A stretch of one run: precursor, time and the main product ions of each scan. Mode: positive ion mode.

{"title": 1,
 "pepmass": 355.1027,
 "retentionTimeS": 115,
 "peak_mz": [130.999, 135.044, 138.066, 145.028, 149.010, 163.038, 164.042, 167.022, 195.087, 196.090],
 "int": [10, 8, 5, 9, 11, 100, 7, 10, 33, 4]}

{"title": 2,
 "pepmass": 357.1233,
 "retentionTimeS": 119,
 "peak_mz": [112.991, 131.000, 135.043, 138.066, 145.029, 149.010, 162.999, 163.037, 167.021, 181.051, 195.045, 195.086, 196.093, 255.069, 269.091, 281.095, 325.083, 343.088],
 "int": [2, 20, 6, 9, 7, 24, 2, 34, 11, 3, 3, 100, 5, 2, 3, 2, 3, 2]}

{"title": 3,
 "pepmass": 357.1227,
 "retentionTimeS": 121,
 "peak_mz": [98.973, 112.989, 117.033, 131.001, 135.045, 138.065, 145.028, 149.010, 163.037, 164.043, 167.019, 180.062, 195.087, 196.089, 260.079, 287.068, 325.079, 343.089],
 "int": [4, 6, 4, 24, 9, 17, 11, 25, 48, 5, 8, 3, 100, 14, 3, 3, 3, 3]}

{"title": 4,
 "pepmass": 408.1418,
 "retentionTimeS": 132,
 "peak_mz": [144.036, 153.042, 166.045, 194.078, 195.064, 195.087, 196.049, 204.062, 210.078, 217.069, 223.067, 232.072, 235.078, 241.076, 242.073, 273.049, 287.068, 320.106],
 "int": [10, 12, 18, 9, 9, 25, 9, 23, 11, 81, 15, 100, 21, 86, 10, 15, 14, 43]}

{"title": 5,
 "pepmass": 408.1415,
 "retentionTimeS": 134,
 "peak_mz": [135.032, 144.036, 153.041, 166.046, 175.050, 187.040, 194.079, 195.053, 195.088, 204.061, 217.069, 223.065, 232.071, 235.080, 241.075, 269.053, 273.050, 320.107],
 "int": [9, 19, 20, 28, 18, 9, 17, 11, 26, 28, 92, 12, 94, 26, 100, 12, 11, 27]}

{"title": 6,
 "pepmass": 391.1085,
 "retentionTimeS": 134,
 "peak_mz": [138.064, 195.087, 196.089, 389.174],
 "int": [17, 100, 13, 2]}

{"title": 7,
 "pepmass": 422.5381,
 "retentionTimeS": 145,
 "peak_mz": [131.001, 149.011, 153.007, 163.037, 167.023],
 "int": [83, 100, 24, 35, 40]}

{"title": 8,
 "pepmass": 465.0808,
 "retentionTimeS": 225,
 "peak_mz": [85.026, 123.044, 139.039, 153.018, 226.989, 245.038, 273.078, 303.050, 304.052, 319.044, 320.046, 321.047],
 "int": [4, 5, 3, 3, 3, 3, 3, 33, 8, 100, 14, 5]}

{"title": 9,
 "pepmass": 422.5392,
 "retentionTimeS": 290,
 "peak_mz": [130.999, 149.009, 167.021, 319.002],
 "int": [47, 100, 29, 19]}

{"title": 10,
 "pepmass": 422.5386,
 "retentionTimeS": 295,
 "peak_mz": [131.000, 149.010, 167.026, 276.486, 297.484, 317.494, 376.511],
 "int": [89, 100, 46, 28, 24, 32, 27]}

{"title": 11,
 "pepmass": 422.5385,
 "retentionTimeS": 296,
 "peak_mz": [131.001, 149.013, 167.023, 297.490, 307.489, 376.516],
 "int": [94, 100, 47, 22, 19, 34]}

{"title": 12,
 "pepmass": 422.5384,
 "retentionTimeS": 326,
 "peak_mz": [112.991, 131.001, 149.011, 167.022],
 "int": [22, 85, 100, 28]}

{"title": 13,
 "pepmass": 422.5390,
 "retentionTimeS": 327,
 "peak_mz": [131.000, 149.009, 167.024, 297.491, 307.493, 327.494],
 "int": [79, 100, 38, 21, 31, 30]}

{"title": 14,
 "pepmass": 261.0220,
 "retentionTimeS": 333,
 "peak_mz": [112.988, 131.001, 149.011, 166.980, 167.022, 168.026, 223.044],
 "int": [7, 60, 100, 9, 28, 5, 5]}

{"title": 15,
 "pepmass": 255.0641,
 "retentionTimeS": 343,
 "peak_mz": [130.999, 149.013, 153.016, 255.065],
 "int": [5, 7, 16, 100]}

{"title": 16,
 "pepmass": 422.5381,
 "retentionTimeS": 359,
 "peak_mz": [58.962, 130.999, 149.010, 167.022, 393.964],
 "int": [21, 63, 100, 28, 19]}

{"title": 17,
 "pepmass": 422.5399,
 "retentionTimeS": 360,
 "peak_mz": [131.000, 149.011, 167.020, 291.934],
 "int": [73, 100, 29, 21]}

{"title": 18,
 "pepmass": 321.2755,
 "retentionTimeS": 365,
 "peak_mz": [139.074, 149.012, 209.150, 210.154, 321.276],
 "int": [4, 4, 100, 13, 12]}

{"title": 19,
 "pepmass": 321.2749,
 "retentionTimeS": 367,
 "peak_mz": [127.070, 139.070, 149.010, 209.151, 210.154, 321.273],
 "int": [7, 6, 5, 100, 12, 11]}

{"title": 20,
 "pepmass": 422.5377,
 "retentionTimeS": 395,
 "peak_mz": [130.999, 149.011, 167.024, 297.486, 317.499, 318.490, 376.515],
 "int": [100, 82, 53, 26, 18, 22, 22]}

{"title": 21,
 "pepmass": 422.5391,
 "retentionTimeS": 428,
 "peak_mz": [131.000, 149.012, 167.024, 307.492, 317.494, 318.492, 337.499],
 "int": [100, 82, 69, 23, 22, 21, 29]}

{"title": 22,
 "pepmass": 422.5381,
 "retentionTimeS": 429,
 "peak_mz": [131.001, 149.011, 167.022, 413.974],
 "int": [97, 100, 62, 20]}

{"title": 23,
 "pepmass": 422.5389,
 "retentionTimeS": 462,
 "peak_mz": [116.987, 131.000, 134.982, 149.010, 167.021, 276.982, 420.279],
 "int": [24, 88, 16, 100, 43, 18, 35]}

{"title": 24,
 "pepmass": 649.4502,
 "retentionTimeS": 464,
 "peak_mz": [337.105, 338.113, 339.105, 649.448],
 "int": [26, 6, 2, 100]}

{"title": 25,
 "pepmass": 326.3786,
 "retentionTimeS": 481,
 "peak_mz": [149.012, 186.221, 187.224, 324.350, 326.379],
 "int": [4, 20, 6, 4, 100]}

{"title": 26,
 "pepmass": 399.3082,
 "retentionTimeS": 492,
 "peak_mz": [175.013, 176.016, 231.077, 232.081, 399.308],
 "int": [18, 2, 12, 2, 100]}

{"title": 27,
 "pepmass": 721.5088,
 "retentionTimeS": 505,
 "peak_mz": [337.099, 721.507],
 "int": [3, 100]}

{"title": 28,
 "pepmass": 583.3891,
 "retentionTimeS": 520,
 "peak_mz": [389.253, 505.333, 583.392],
 "int": [7, 5, 100]}

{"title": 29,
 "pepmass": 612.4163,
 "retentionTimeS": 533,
 "peak_mz": [157.100, 365.104, 612.415],
 "int": [5, 7, 100]}

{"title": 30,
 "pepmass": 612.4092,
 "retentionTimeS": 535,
 "peak_mz": [365.108, 505.331, 612.412],
 "int": [5, 5, 100]}

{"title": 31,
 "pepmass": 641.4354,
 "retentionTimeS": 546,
 "peak_mz": [331.211, 365.105, 389.250, 641.435],
 "int": [5, 5, 6, 100]}

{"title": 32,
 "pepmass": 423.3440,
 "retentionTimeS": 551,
 "peak_mz": [185.039, 203.056, 365.105, 423.346],
 "int": [5, 9, 12, 100]}

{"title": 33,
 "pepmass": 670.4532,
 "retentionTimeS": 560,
 "peak_mz": [365.099, 447.292, 563.373, 670.455],
 "int": [6, 7, 4, 100]}

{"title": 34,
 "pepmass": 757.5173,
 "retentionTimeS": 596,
 "peak_mz": [117.090, 175.135, 365.104, 447.293, 755.449, 757.519],
 "int": [4, 4, 11, 4, 4, 100]}

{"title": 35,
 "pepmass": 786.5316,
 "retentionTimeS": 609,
 "peak_mz": [184.075, 186.122, 190.901, 365.106, 786.539],
 "int": [4, 4, 4, 3, 100]}

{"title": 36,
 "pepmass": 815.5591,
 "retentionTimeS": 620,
 "peak_mz": [190.901, 365.103, 389.245, 621.421, 815.561],
 "int": [4, 7, 4, 5, 100]}

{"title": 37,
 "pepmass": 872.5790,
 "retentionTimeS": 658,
 "peak_mz": [87.044, 190.902, 200.122, 203.052, 365.039, 365.106, 366.106, 367.105, 417.246, 649.422, 707.447, 765.502, 872.578],
 "int": [4, 10, 6, 5, 4, 37, 7, 3, 4, 4, 5, 3, 100]}

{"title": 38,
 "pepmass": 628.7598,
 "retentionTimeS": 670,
 "peak_mz": [124.086, 190.896, 365.107, 409.273, 563.390, 628.757],
 "int": [6, 6, 10, 5, 6, 100]}

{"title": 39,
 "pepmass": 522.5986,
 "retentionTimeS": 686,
 "peak_mz": [190.902, 522.598],
 "int": [15, 100]}

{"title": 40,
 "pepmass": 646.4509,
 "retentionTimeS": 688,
 "peak_mz": [81.031, 135.002, 337.102, 365.109, 389.250, 417.244, 438.290, 447.296, 467.804, 505.342, 510.320, 621.416, 632.085, 632.763],
 "int": [21, 20, 100, 70, 30, 17, 19, 18, 21, 23, 19, 20, 21, 18]}

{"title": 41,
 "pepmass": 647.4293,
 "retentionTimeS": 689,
 "peak_mz": [87.043, 322.197, 337.103, 365.105, 417.250, 438.793, 447.294, 452.789, 505.337, 591.378, 632.420, 632.756, 647.422],
 "int": [7, 4, 32, 25, 6, 6, 5, 5, 6, 6, 6, 5, 100]}

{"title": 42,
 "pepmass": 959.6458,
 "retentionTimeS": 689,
 "peak_mz": [87.044, 99.079, 190.904, 197.113, 200.118, 206.143, 337.106, 365.100, 417.247, 591.375, 649.419, 707.462, 708.458, 765.496, 823.533, 939.621, 957.653, 959.639],
 "int": [6, 6, 7, 5, 5, 5, 6, 14, 6, 5, 4, 4, 6, 5, 4, 4, 6, 100]}

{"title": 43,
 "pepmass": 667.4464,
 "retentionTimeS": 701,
 "peak_mz": [135.001, 175.133, 365.106, 394.249, 409.265, 423.267, 475.288, 563.377, 651.422, 667.448],
 "int": [3, 3, 9, 3, 3, 3, 4, 3, 3, 100]}

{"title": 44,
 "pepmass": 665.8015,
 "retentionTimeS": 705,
 "peak_mz": [90.977, 135.002, 158.965, 203.049, 351.222, 365.110, 394.247, 438.286, 447.297, 551.314, 621.414, 663.474],
 "int": [16, 14, 34, 16, 15, 100, 16, 22, 24, 16, 17, 17]}

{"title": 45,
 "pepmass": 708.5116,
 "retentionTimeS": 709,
 "peak_mz": [203.051, 365.105, 439.208, 440.206, 495.268, 496.272, 497.276, 551.328, 552.332, 553.339, 607.392, 608.396, 609.402, 663.451, 664.458, 665.445, 705.462, 705.801],
 "int": [7, 19, 11, 5, 54, 16, 5, 93, 31, 7, 100, 42, 6, 76, 49, 7, 6, 7]}

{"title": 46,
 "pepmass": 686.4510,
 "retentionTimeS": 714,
 "peak_mz": [135.003, 365.106, 394.232, 475.285, 510.824, 533.323, 670.781, 671.112, 671.802, 683.424, 684.699, 686.451],
 "int": [3, 9, 3, 4, 4, 4, 5, 6, 5, 5, 4, 100]}

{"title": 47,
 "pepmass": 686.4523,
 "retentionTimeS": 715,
 "peak_mz": [135.006, 190.900, 365.108, 365.230, 417.245, 423.761, 452.286, 475.285, 481.814, 670.775, 671.124, 671.444, 683.435, 686.451],
 "int": [3, 3, 6, 4, 5, 3, 6, 3, 3, 6, 8, 4, 4, 100]}

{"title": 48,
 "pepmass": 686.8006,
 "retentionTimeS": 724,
 "peak_mz": [337.097, 365.109, 525.847, 563.373, 686.798],
 "int": [4, 14, 4, 5, 100]}

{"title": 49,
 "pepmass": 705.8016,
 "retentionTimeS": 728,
 "peak_mz": [135.000, 158.963, 184.887, 190.902, 203.052, 365.104, 366.109, 394.243, 423.263, 452.286, 510.328, 539.355, 568.380, 690.123, 690.456, 690.803, 705.795],
 "int": [5, 5, 5, 4, 8, 20, 4, 4, 7, 12, 4, 5, 5, 7, 6, 5, 100]}

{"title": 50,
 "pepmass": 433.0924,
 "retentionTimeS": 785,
 "peak_mz": [90.978, 158.964, 184.889, 185.041, 203.051, 204.051, 365.105, 366.107, 367.108],
 "int": [4, 4, 6, 21, 54, 6, 100, 17, 4]}

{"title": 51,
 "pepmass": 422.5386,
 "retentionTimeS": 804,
 "peak_mz": [112.991, 131.000, 149.012, 167.023, 297.985, 413.978],
 "int": [20, 62, 100, 47, 18, 17]}

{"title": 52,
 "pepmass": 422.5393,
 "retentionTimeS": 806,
 "peak_mz": [112.992, 131.001, 149.011, 164.985, 167.022, 297.985, 308.939, 415.975],
 "int": [24, 100, 81, 21, 61, 13, 14, 15]}

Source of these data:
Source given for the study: food metagenome
MS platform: maXis
This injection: extract: ethanol-water; method: C18 reverse phase, positive ESI, maXis Impact HD; material: beverage
Study: GFOP - Food - Plate1-26;28
